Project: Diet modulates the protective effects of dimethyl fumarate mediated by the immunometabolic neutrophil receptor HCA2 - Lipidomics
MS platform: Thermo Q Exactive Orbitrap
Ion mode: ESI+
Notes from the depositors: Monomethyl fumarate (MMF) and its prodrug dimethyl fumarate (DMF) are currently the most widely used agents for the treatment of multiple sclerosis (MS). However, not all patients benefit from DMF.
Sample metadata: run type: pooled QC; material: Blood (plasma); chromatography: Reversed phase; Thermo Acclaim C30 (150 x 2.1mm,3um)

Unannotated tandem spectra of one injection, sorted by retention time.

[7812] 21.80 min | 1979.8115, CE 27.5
m/e	I
147.1171	14
149.1326	6
161.1331	17
162.1362	5
165.1640	3
175.1483	6
179.1801	3
189.1638	5
203.1802	3
215.1799	5
219.2109	3
229.1954	4
233.2268	3
243.2112	9
257.2266	7
259.2425	5
287.2737	5
303.2304	6
369.3527	100
370.3559	60
371.3604	12
671.5756	25
673.5942	5
680.6355	5

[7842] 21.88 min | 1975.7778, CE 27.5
m/e	I
147.1172	8
161.1330	7
175.1486	4
243.2114	4
305.2458	35
369.3526	56
370.3559	21
371.3594	9
673.5916	100
674.5947	22

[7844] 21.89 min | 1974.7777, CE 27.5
m/e	I
136.1199	3
147.1173	17
148.1207	6
149.1331	7
161.1330	17
162.1362	5
175.1489	8
176.1521	4
189.1644	5
203.1800	4
215.1796	6
216.1839	3
229.1959	4
233.2274	5
243.2110	7
244.2144	4
247.2421	3
257.2266	5
259.2431	5
260.2457	4
287.2745	4
305.2458	26
369.3526	100
370.3559	89
371.3591	34
372.3622	6
673.5913	73

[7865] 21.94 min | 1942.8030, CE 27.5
m/e	I
135.1172	8
147.1170	13
149.1333	4
161.1333	10
175.1491	7
189.1639	4
203.1805	4
215.1802	5
243.2112	5
369.3523	100
369.3965	6
370.3590	10
496.0242	3
756.2880	3
1935.7964	3

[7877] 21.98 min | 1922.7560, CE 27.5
m/e	I
147.1171	4
161.1331	4
279.2302	13
305.2458	38
306.2481	3
369.3524	22
370.3554	13
371.3587	7
647.5752	25
648.5791	5
673.5912	100
674.5948	25

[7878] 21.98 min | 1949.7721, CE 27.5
m/e	I
147.1174	3
305.2457	37
369.3527	20
370.3556	8
371.3573	4
647.5724	4
673.5911	100
674.5949	28

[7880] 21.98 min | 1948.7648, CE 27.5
m/e	I
135.1171	8
147.1174	9
148.1201	4
149.1323	4
161.1330	10
162.1356	3
175.1484	5
189.1640	3
203.1797	4
215.1797	5
233.2265	3
243.2117	4
257.2275	3
259.2419	4
287.2725	3
305.2457	36
369.3527	60
370.3556	53
371.3590	20
647.5779	5
671.5815	4
673.5914	100

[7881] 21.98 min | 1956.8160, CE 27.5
m/e	I
135.1169	4
147.1170	5
149.1326	4
161.1322	5
233.2273	3
243.2122	4
279.2301	3
305.2461	33
312.2901	29
313.2918	4
369.3529	31
370.3560	17
371.3604	7
472.0688	3
647.5825	7
673.5916	100
674.5965	28
680.6357	85
681.6334	21
848.7665	3
872.5692	3
953.1487	3
1803.2609	3
1834.2058	4

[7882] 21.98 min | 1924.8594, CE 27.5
m/e	I
135.1173	7
147.1172	11
149.1328	4
161.1330	11
175.1487	6
203.1798	3
215.1802	5
229.1959	4
233.2263	3
243.2115	6
247.2428	3
257.2267	4
259.2431	3
279.2302	15
287.2735	5
305.2458	41
306.2490	10
369.3526	100
370.3557	10
647.5764	21
648.5792	15
673.5916	85
674.5952	66
675.5982	9

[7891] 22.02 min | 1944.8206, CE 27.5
m/e	I
135.1172	7
147.1172	10
149.1331	4
161.1329	10
175.1485	6
189.1645	4
203.1797	4
215.1802	4
233.2272	4
243.2114	6
257.2271	4
259.2430	5
287.2744	3
369.3525	100
370.3558	14

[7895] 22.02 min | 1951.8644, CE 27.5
m/e	I
135.1172	8
147.1174	10
149.1324	3
161.1330	11
175.1486	5
189.1638	3
203.1796	3
215.1796	4
233.2269	4
243.2109	5
257.2278	3
259.2414	4
287.2742	5
305.2458	20
306.2492	5
369.3525	100
370.3568	17
673.5912	35
674.5945	31
675.6015	17
676.6087	3
687.6085	3

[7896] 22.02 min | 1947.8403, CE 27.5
m/e	I
135.1174	13
147.1172	13
148.1201	3
149.1333	9
161.1331	13
162.1359	4
165.1640	3
175.1489	8
179.1795	3
189.1641	6
203.1798	6
215.1802	5
217.1957	4
219.2114	4
229.1954	3
233.2264	5
243.2107	8
247.2423	5
257.2269	4
259.2430	6
287.2738	4
369.3525	100
370.3558	59
371.3619	16
383.3690	7
384.3729	3
397.3850	4
671.5750	7
673.5982	4

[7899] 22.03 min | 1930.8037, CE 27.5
m/e	I
147.1173	4
161.1328	4
271.9715	3
276.4933	3
279.2308	15
312.2900	32
321.0938	4
357.1859	4
363.6019	3
369.3528	32
370.3578	8
371.3578	5
424.3771	4
647.5727	25
648.5811	7
680.6362	100
681.6411	28
938.1196	5
1802.7540	5

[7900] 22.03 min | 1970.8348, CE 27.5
m/e	I
147.1170	9
149.1326	4
161.1328	8
175.1485	5
233.2282	3
243.2123	4
257.2264	5
259.2438	5
273.2603	3
287.2733	3
305.2478	5
369.3525	100
369.3979	5
370.3544	15
445.6393	3
673.5965	4
680.6349	9
687.6084	6
752.0306	4
910.9800	3
972.9659	4

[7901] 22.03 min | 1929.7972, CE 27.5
m/e	I
135.1171	5
149.1324	5
161.1321	9
161.3893	6
175.1474	7
231.6761	6
256.9073	7
279.2298	12
286.4557	7
312.0801	7
312.2897	30
369.3533	53
370.3549	41
371.3602	16
427.9151	8
441.1818	8
647.5776	24
676.6113	11
679.6291	16
680.5225	6
680.6328	100
859.9904	10
891.6421	12
1538.8943	11

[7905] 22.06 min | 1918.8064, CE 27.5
m/e	I
135.1173	7
147.1172	11
149.1328	4
161.1329	10
175.1488	6
189.1645	3
203.1805	4
215.1800	3
233.2272	4
243.2109	6
257.2267	3
259.2426	4
287.2735	4
369.3526	100
370.3557	16

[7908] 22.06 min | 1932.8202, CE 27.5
m/e	I
135.1176	8
147.1172	11
149.1324	4
161.1331	11
175.1491	7
189.1640	5
203.1799	4
215.1799	4
229.1955	3
243.2122	7
247.2421	3
257.2278	4
259.2429	4
273.2585	3
287.2737	4
312.2908	4
369.3526	100
370.3552	12
383.3683	26
680.6343	7
681.6383	6

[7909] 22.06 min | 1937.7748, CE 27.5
m/e	I
135.1172	3
161.1326	5
192.0723	3
279.2304	14
305.2452	45
306.2486	7
369.3529	18
370.3582	13
412.8011	4
465.2081	6
494.4999	5
526.5789	5
647.5793	25
648.5731	8
661.5950	12
664.6972	5
673.5912	100
674.5957	31
687.6061	50
688.6136	18
886.6332	6
1086.4635	5

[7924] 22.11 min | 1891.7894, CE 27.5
m/e	I
135.1165	6
147.1169	8
157.8517	4
161.1327	9
175.1481	5
198.1598	4
201.1633	4
203.1788	5
243.2114	5
259.2419	5
321.1512	5
356.4968	6
369.3525	100
370.3579	16

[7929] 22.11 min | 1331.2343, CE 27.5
m/e	I
91.9493	58
91.9546	48
109.0569	23
147.1173	31
305.2458	51
312.2883	44
369.3516	100
673.5889	74
680.6307	75
855.2549	27
909.6896	27

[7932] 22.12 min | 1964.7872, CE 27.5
m/e	I
157.8685	9
158.5352	9
192.1481	8
233.3923	11
305.2458	37
369.3534	41
370.3550	12
532.3766	16
661.6030	15
673.5925	100
674.5955	58
675.6008	18
687.6090	20
688.6221	15
701.6176	15
827.7219	12
1867.0343	18

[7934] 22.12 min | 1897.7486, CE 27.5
m/e	I
130.5084	22
134.2322	18
137.0256	20
154.4704	19
156.9360	22
158.9454	22
162.0546	21
162.9050	20
265.5965	27
279.2277	38
330.2105	28
572.7241	32
647.5739	100
768.2272	36
841.1798	43
976.6312	42

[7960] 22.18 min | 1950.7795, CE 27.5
m/e	I
215.6223	15
305.2466	29
369.3538	67
370.3596	34
671.5779	26
672.5791	32
673.5891	100
674.5935	42
675.6216	20
1373.0677	27

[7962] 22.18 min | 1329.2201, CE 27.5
m/e	I
91.9510	40
307.2579	21
369.3531	100
370.3553	64
381.8395	22
436.7571	22
675.6051	32
676.6003	39
701.6235	24
789.5234	22

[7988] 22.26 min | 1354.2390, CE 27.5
m/e	I
98.9297	8
333.2774	56
369.3513	26
371.3612	9
451.4475	9
493.3741	8
675.6031	9
701.5206	10
701.6249	100
716.5159	10
956.7345	9
1166.8959	10
1176.4900	9

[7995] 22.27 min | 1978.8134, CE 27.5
m/e	I
147.1175	14
148.1201	4
149.1325	5
161.1330	18
162.1359	5
175.1485	7
189.1643	5
193.1956	3
201.1642	3
203.1791	5
215.1797	6
229.1960	3
233.2267	7
243.2116	9
247.2430	4
257.2277	5
259.2426	5
273.2596	4
303.2313	5
305.2450	4
369.3526	100
370.3558	65
371.3607	8
671.5775	10
672.5844	10
673.5892	15
675.6121	9
1931.6782	3

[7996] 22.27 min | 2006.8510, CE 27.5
m/e	I
143.3377	12
147.0147	14
168.2597	13
264.0154	20
316.4176	17
333.2772	44
335.0229	21
369.3527	41
370.3567	39
554.5129	20
675.5930	23
701.6224	100
702.6287	23
710.8196	22
746.5999	22
1795.8029	33

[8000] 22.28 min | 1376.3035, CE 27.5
m/e	I
168.0327	33
187.8093	34
196.0138	33
259.2463	37
355.4158	38
369.3523	100
370.3566	40

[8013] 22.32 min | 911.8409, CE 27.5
m/e	I
82.4393	7
88.3446	7
88.6600	9
91.9480	18
91.9541	25
120.5806	7
128.5022	8
157.7020	7
911.8445	100

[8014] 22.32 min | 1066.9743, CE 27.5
m/e	I
78.0897	28
81.0703	51
91.9492	67
95.0861	36
97.1014	26
184.0734	33
186.0606	36
379.8445	31
599.4964	54
637.9606	27
640.8297	31
769.7053	100
839.7276	37

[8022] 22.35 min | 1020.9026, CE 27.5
m/e	I
91.9496	92
218.1642	28
429.1810	28
446.1870	26
1020.8972	100

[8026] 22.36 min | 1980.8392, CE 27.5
m/e	I
147.1171	4
161.1324	3
307.2614	52
308.2650	4
348.2872	4
369.3521	18
370.3575	6
673.5891	4
674.5997	6
675.6073	100
676.6123	23
716.6298	8

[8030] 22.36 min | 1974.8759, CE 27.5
m/e	I
147.1168	14
149.1333	4
158.3912	3
161.1324	13
175.1488	5
175.9136	4
189.1644	4
200.6600	3
238.2135	4
243.2128	7
356.8271	4
369.3527	100
370.3567	20
420.0943	5
761.2415	6
1462.4318	6
1553.1409	6

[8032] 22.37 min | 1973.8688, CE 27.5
m/e	I
147.1171	11
161.1323	13
175.1488	9
186.9108	6
187.4705	6
202.1712	7
220.0127	6
272.3858	8
279.0461	7
303.2322	7
304.0042	7
319.1819	8
369.3534	100
370.3553	13
475.4782	10
597.2411	10
729.4288	9
1374.9884	12
1962.3459	10

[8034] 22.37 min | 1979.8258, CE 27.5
m/e	I
147.1167	13
148.1211	4
149.1328	5
161.1327	13
162.1370	4
175.1486	5
184.6985	3
203.1806	3
215.1805	5
216.1832	4
243.2110	8
257.2291	7
259.2433	7
280.5777	4
303.2320	4
305.2463	10
307.2624	7
366.3661	4
369.3525	100
370.3558	68
371.3601	19
672.5854	11
673.5924	37
674.5907	9
675.6113	16
955.8653	5
1510.9189	5

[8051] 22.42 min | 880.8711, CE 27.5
m/e	I
71.0858	34
74.0099	30
85.1015	39
89.8738	31
91.9515	100
190.0628	28
324.7597	28
686.6899	36
808.0223	31

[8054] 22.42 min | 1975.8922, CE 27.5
m/e	I
147.1169	8
149.1338	5
161.1330	11
171.3788	3
175.1475	4
189.1633	4
202.6914	4
203.1808	4
229.7072	4
244.7219	4
257.2264	4
259.2458	4
261.3548	4
287.2759	6
369.3521	100
370.3556	13
671.5787	10
1630.3831	6
1802.7305	6
1861.7416	7

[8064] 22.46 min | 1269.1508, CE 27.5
m/e	I
91.9515	100
507.8524	23
671.2935	24
901.2984	24
1135.9570	25
1149.3296	26

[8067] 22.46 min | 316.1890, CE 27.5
m/e	I
87.8611	3
91.9538	11
260.1249	4
316.1892	100

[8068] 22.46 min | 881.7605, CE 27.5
m/e	I
81.0714	15
91.9521	100
164.9514	18
167.8339	20
220.2609	19
291.2757	21
315.8631	21
356.1540	23
392.9292	23
432.7419	22
437.2834	23
441.1337	24
534.1371	22
711.3628	21
878.7623	24
881.7627	78
